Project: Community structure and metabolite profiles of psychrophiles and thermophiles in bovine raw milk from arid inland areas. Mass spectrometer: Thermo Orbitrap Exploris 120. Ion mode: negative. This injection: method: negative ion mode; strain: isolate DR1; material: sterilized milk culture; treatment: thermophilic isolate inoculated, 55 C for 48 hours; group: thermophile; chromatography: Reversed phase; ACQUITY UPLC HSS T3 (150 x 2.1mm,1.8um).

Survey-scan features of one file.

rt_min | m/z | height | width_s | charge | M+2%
2.85 | 324.883 | 1.6e4 | 60 | - | -
2.85 | 276.920 | 2.2e4 | 66 | - | -
2.86 | 117.929 | 9.6e4 | 2 | - | -
2.87 | 326.089 | 7.0e4 | 8 | - | -
2.87 | 194.047 | 6.6e4 | 15 | - | -
2.87 | 130.088 | 5.9e4 | 10 | - | -
2.88 | 146.962 | 9.4e4 | 151 | - | -
2.89 | 112.986 | 7.1e4 | 5 | - | -
2.89 | 111.020 | 5.1e4 | 3 | - | -
2.90 | 304.915 | 1.5e5 | 108 | - | -
2.92 | 122.025 | 4.5e4 | 59 | - | -
2.92 | 111.020 | 5.3e4 | 5 | - | -
2.95 | 434.873 | 4.9e4 | 66 | 1 | -
2.98 | 112.986 | 6.1e4 | 4 | - | -
2.98 | 322.888 | 3.5e4 | 102 | - | -
2.99 | 143.916 | 1.3e5 | 92 | 1 | -
2.99 | 452.846 | 1.9e4 | 67 | - | -
3.00 | 111.020 | 5.1e4 | 5 | - | -
3.00 | 194.918 | 1.8e4 | 4 | - | -
3.01 | 178.950 | 2.3e4 | 123 | - | -
3.02 | 130.088 | 5.3e4 | 2 | - | -
3.03 | 112.986 | 6.4e4 | 3 | - | -
3.04 | 117.929 | 8.9e4 | 4 | - | -
3.06 | 419.897 | 1.6e4 | 53 | - | -
3.08 | 117.929 | 7.9e4 | 1 | - | -
3.08 | 112.986 | 5.8e4 | 2 | - | -
3.10 | 460.958 | 2.3e4 | 76 | - | -
3.13 | 153.020 | 4.2e4 | 12 | - | -
3.14 | 117.929 | 8.8e4 | 5 | - | -
3.14 | 111.020 | 5.2e4 | 7 | - | -
3.14 | 130.088 | 4.9e4 | 2 | - | -
3.15 | 112.986 | 6.1e4 | 7 | - | -
3.16 | 194.918 | 1.5e4 | 5 | - | -
3.17 | 194.918 | 1.6e4 | 5 | - | -
3.18 | 130.088 | 4.9e4 | 2 | - | -
3.21 | 124.041 | 3.4e4 | 15 | - | -
3.21 | 130.088 | 5.5e4 | 2 | - | -
3.23 | 111.020 | 4.9e4 | 4 | - | -
3.24 | 182.047 | 1.1e5 | 28 | 1 | -
3.25 | 117.929 | 8.3e4 | 2 | - | -
3.26 | 301.000 | 2.8e4 | 21 | 1 | -
3.30 | 130.088 | 5.6e4 | 6 | - | -
3.30 | 117.929 | 8.8e4 | 4 | - | -
3.33 | 166.052 | 1.8e4 | 8 | - | -
3.34 | 293.125 | 3.3e4 | 4 | 1 | -
3.35 | 418.896 | 6.0e4 | 131 | - | -
3.35 | 213.965 | 2.5e4 | 5 | - | -
3.36 | 130.088 | 5.5e4 | 7 | - | -
3.37 | 111.020 | 5.3e4 | 8 | - | -
3.39 | 117.929 | 8.9e4 | 3 | - | -
3.40 | 111.020 | 4.9e4 | 2 | - | -
3.40 | 129.020 | 3.0e4 | 30 | - | -
3.40 | 486.884 | 1.7e4 | 101 | - | -
3.40 | 342.089 | 1.9e4 | 3 | - | -
3.41 | 192.930 | 2.8e4 | 127 | - | -
3.41 | 117.929 | 8.5e4 | 2 | - | -
3.44 | 146.924 | 3.1e4 | 138 | - | -
3.46 | 111.020 | 5.0e4 | 4 | - | -
3.47 | 447.152 | 3.1e4 | 3 | 1 | -
3.49 | 117.929 | 9.5e4 | 4 | - | -
3.50 | 771.202 | 1.8e4 | 3 | 1 | -
3.51 | 436.868 | 2.2e4 | 59 | - | -
3.52 | 239.130 | 3.0e4 | 3 | 1 | -
3.53 | 327.965 | 2.5e4 | 3 | - | -
3.53 | 194.917 | 1.6e4 | 5 | - | -
3.53 | 194.918 | 1.5e4 | 4 | - | -
3.53 | 117.929 | 9.8e4 | 2 | - | -
3.53 | 315.110 | 2.8e4 | 3 | - | -
3.53 | 325.964 | 1.9e4 | 3 | - | -
3.54 | 227.130 | 2.5e4 | 5 | - | -
3.54 | 537.184 | 2.5e4 | 3 | 1 | -
3.56 | 483.210 | 2.3e4 | 2 | 1 | -
3.56 | 302.032 | 1.9e4 | 3 | - | -
3.57 | 183.005 | 2.5e4 | 5 | - | -
3.58 | 424.073 | 1.5e4 | 2 | - | -
3.58 | 130.088 | 5.5e4 | 7 | 1 | -
3.58 | 486.058 | 1.9e4 | 3 | - | -
3.58 | 194.918 | 1.6e4 | 8 | - | -
3.59 | 392.077 | 2.4e4 | 3 | - | -
3.59 | 287.032 | 2.8e4 | 2 | - | -
3.59 | 305.976 | 1.5e4 | 2 | - | -
3.60 | 117.929 | 1.1e5 | 7 | - | -
3.60 | 431.194 | 7.8e4 | 3 | 1 | -
3.60 | 372.095 | 6.8e4 | 3 | 1 | -
3.61 | 122.025 | 4.5e4 | 12 | - | -
3.61 | 362.066 | 2.2e4 | 3 | - | -
3.61 | 745.102 | 1.7e4 | 3 | - | -
3.61 | 891.034 | 1.6e4 | 2 | - | -
3.61 | 101.025 | 9.7e4 | 2 | - | -
3.61 | 693.101 | 7.3e4 | 3 | 1 | 9
3.61 | 111.020 | 5.8e4 | 7 | - | -
3.61 | 761.079 | 2.4e4 | 3 | 1 | -
3.61 | 195.914 | 1.6e4 | 10 | - | -
3.61 | 807.081 | 1.5e4 | 3 | - | -
3.62 | 681.079 | 3.4e4 | 3 | 1 | 18
3.62 | 823.059 | 1.6e4 | 2 | - | -
3.62 | 677.124 | 3.7e4 | 3 | 1 | 27
3.62 | 631.126 | 3.1e4 | 3 | - | -
3.62 | 345.229 | 2.4e4 | 3 | - | -
3.62 | 201.114 | 1.7e4 | 64 | - | -
